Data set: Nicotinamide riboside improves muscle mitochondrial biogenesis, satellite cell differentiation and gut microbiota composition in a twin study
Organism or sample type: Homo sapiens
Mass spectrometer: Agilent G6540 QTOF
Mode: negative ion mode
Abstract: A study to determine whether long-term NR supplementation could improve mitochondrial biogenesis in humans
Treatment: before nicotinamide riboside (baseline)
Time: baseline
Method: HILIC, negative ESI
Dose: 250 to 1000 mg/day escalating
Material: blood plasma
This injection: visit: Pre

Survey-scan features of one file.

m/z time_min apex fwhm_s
845.004 11.73 9.0e2 23
917.011 11.73 9.0e2 38
819.004 11.73 8.9e2 48
304.994 11.73 8.1e2 9
496.998 11.74 1.1e3 9
423.002 11.74 1.0e3 6
771.003 11.74 1.0e3 52
364.995 11.74 9.5e2 16
192.992 11.74 8.4e2 6
582.993 11.75 1.1e3 8
821.005 11.75 1.0e3 46
748.999 11.75 9.3e2 20
629.009 11.75 8.6e2 6
340.998 11.76 1.2e3 15
550.995 11.76 1.2e3 8
236.980 11.76 1.1e3 6
511.001 11.76 1.1e3 21
709.001 11.76 1.1e3 27
606.998 11.76 1.1e3 48
398.998 11.76 1.1e3 16
611.003 11.76 8.5e2 6
889.013 11.76 7.7e2 6
711.003 11.77 1.2e3 37
612.994 11.77 1.2e3 6
388.997 11.77 1.1e3 24
915.008 11.77 8.8e2 53
310.996 11.77 8.6e2 10
613.001 11.78 1.2e3 11
719.002 11.78 1.1e3 67
328.996 11.78 1.0e3 18
246.998 11.78 8.0e2 12
352.991 11.79 1.1e3 23
755.004 11.79 9.7e2 33
590.993 11.79 9.7e2 15
370.992 11.79 9.7e2 4
797.016 11.79 8.1e2 5
933.010 11.79 7.9e2 15
302.990 11.80 1.2e3 12
596.995 11.80 1.2e3 7
553.003 11.80 1.1e3 6
410.989 11.80 1.1e3 13
649.005 11.80 9.4e2 9
274.988 11.80 9.3e2 7
288.995 11.80 9.0e2 15
260.999 11.80 8.8e2 4
747.009 11.80 8.7e2 4
633.001 11.81 1.2e3 32
392.990 11.81 1.1e3 6
414.994 11.81 1.1e3 9
725.004 11.81 1.1e3 26
807.006 11.81 9.4e2 28
657.006 11.81 9.2e2 10
242.989 11.81 9.1e2 18
855.006 11.81 8.4e2 23
362.997 11.81 8.4e2 6
678.996 11.82 1.2e3 9
659.002 11.82 1.1e3 42
773.005 11.82 9.6e2 10
901.009 11.82 8.3e2 20
859.001 11.82 7.8e2 23
272.999 11.82 7.7e2 6
444.989 11.83 1.1e3 7
741.003 11.83 1.1e3 12
510.992 11.83 1.0e3 4
729.000 11.84 1.2e3 36
378.998 11.84 1.1e3 11
666.998 11.84 1.0e3 37
641.005 11.84 9.2e2 6
683.004 11.84 8.4e2 9
466.993 11.85 1.1e3 7
624.996 11.85 1.1e3 5
643.006 11.85 1.0e3 7
913.007 11.85 8.2e2 27
877.002 11.85 8.1e2 7
284.997 11.85 7.6e2 8
278.990 11.86 9.6e2 28
898.998 11.86 9.3e2 5
781.011 11.86 9.0e2 6
658.996 11.87 1.0e3 10
867.010 11.87 9.1e2 13
999.015 11.87 8.4e2 12
340.994 11.88 1.1e3 9
665.003 11.88 1.1e3 18
639.005 11.88 9.9e2 6
535.003 11.89 1.1e3 5
280.986 11.89 1.1e3 15
813.009 11.89 1.0e3 34
382.997 11.90 1.2e3 21
510.998 11.90 1.2e3 17
512.998 11.90 1.1e3 40
594.995 11.90 1.0e3 3
761.004 11.90 9.7e2 20
545.000 11.91 1.2e3 18
392.995 11.91 1.1e3 4
682.995 11.91 1.1e3 16
464.991 11.91 8.5e2 9
753.008 11.91 8.4e2 9
230.989 11.92 1.1e3 34
574.997 11.92 1.1e3 29
793.005 11.92 1.1e3 64
560.994 11.92 1.1e3 21
699.000 11.92 1.0e3 29
947.015 11.92 8.9e2 19
831.019 11.92 8.2e2 6
921.004 11.92 7.7e2 5
402.994 11.93 1.2e3 17
412.995 11.93 1.2e3 92
542.995 11.93 1.2e3 27
515.003 11.93 1.1e3 6
593.002 11.93 1.0e3 12
745.001 11.93 1.0e3 50
366.996 11.93 9.8e2 10
876.996 11.93 8.4e2 6
280.992 11.93 8.4e2 6
119.036 11.93 8.3e2 7
651.002 11.94 1.1e3 32
442.992 11.94 1.1e3 7
791.003 11.94 9.4e2 26
575.005 11.94 9.1e2 6
697.005 11.94 9.0e2 6
891.014 11.94 8.3e2 3
444.993 11.95 1.2e3 13
659.005 11.95 1.1e3 9
815.003 11.95 1.0e3 30
568.995 11.95 9.6e2 7
841.005 11.95 8.8e2 23
556.996 11.96 1.2e3 11
502.992 11.96 1.1e3 10
360.997 11.96 1.1e3 9
364.992 11.96 9.6e2 23
246.982 11.96 8.8e2 5
662.997 11.96 8.0e2 4
889.007 11.96 7.8e2 28
695.007 11.97 1.1e3 9
382.998 11.97 1.1e3 7
799.001 11.97 9.6e2 9
817.006 11.97 9.3e2 38
595.004 11.98 1.2e3 7
370.998 11.98 1.2e3 4
428.997 11.98 1.1e3 7
813.002 11.98 1.1e3 23
745.007 11.98 9.7e2 7
875.009 11.98 9.0e2 15
306.994 11.98 8.9e2 5
283.003 11.98 8.2e2 5
505.000 11.99 1.2e3 12
704.995 11.99 1.2e3 5
338.996 11.99 9.8e2 10
456.991 11.99 9.7e2 7
887.000 11.99 8.8e2 25
853.013 11.99 8.0e2 6
973.013 11.99 8.0e2 17
460.992 12.00 1.1e3 11
773.005 12.00 9.6e2 31
701.001 12.00 9.3e2 25
943.010 12.00 9.1e2 21
989.008 12.00 8.4e2 11
569.000 12.01 9.8e2 17
895.007 12.01 9.4e2 42
739.006 12.01 8.8e2 9
222.999 12.01 8.8e2 27
893.012 12.01 8.4e2 11
927.005 12.01 8.3e2 26
885.003 12.01 8.2e2 8
897.006 12.01 8.1e2 21
601.000 12.02 1.2e3 22
445.001 12.02 1.1e3 5
767.001 12.02 1.1e3 22
711.009 12.02 9.6e2 6
843.001 12.02 8.4e2 23
643.001 12.04 1.2e3 15
296.994 12.04 1.2e3 9
474.989 12.04 1.1e3 6
254.989 12.04 1.1e3 17
563.001 12.04 1.0e3 12
310.995 12.04 9.6e2 13
1061.011 12.04 8.3e2 32
825.006 12.04 8.2e2 37
691.000 12.05 1.2e3 28
845.007 12.05 9.6e2 12
330.994 12.05 9.1e2 4
819.004 12.05 9.0e2 33
734.997 12.05 8.3e2 9
865.008 12.05 7.8e2 6
598.997 12.06 1.2e3 43
627.003 12.06 1.2e3 34
502.998 12.06 1.2e3 17
753.004 12.06 1.2e3 85
679.002 12.06 1.1e3 10
719.002 12.06 1.1e3 15
400.999 12.06 1.1e3 6
628.999 12.06 1.1e3 24
697.001 12.06 1.1e3 27
703.000 12.06 1.1e3 62
724.998 12.06 9.3e2 12
176.998 12.06 9.0e2 20
686.997 12.06 8.4e2 5
446.991 12.07 1.2e3 2
286.986 12.07 9.8e2 9
693.006 12.07 9.3e2 8
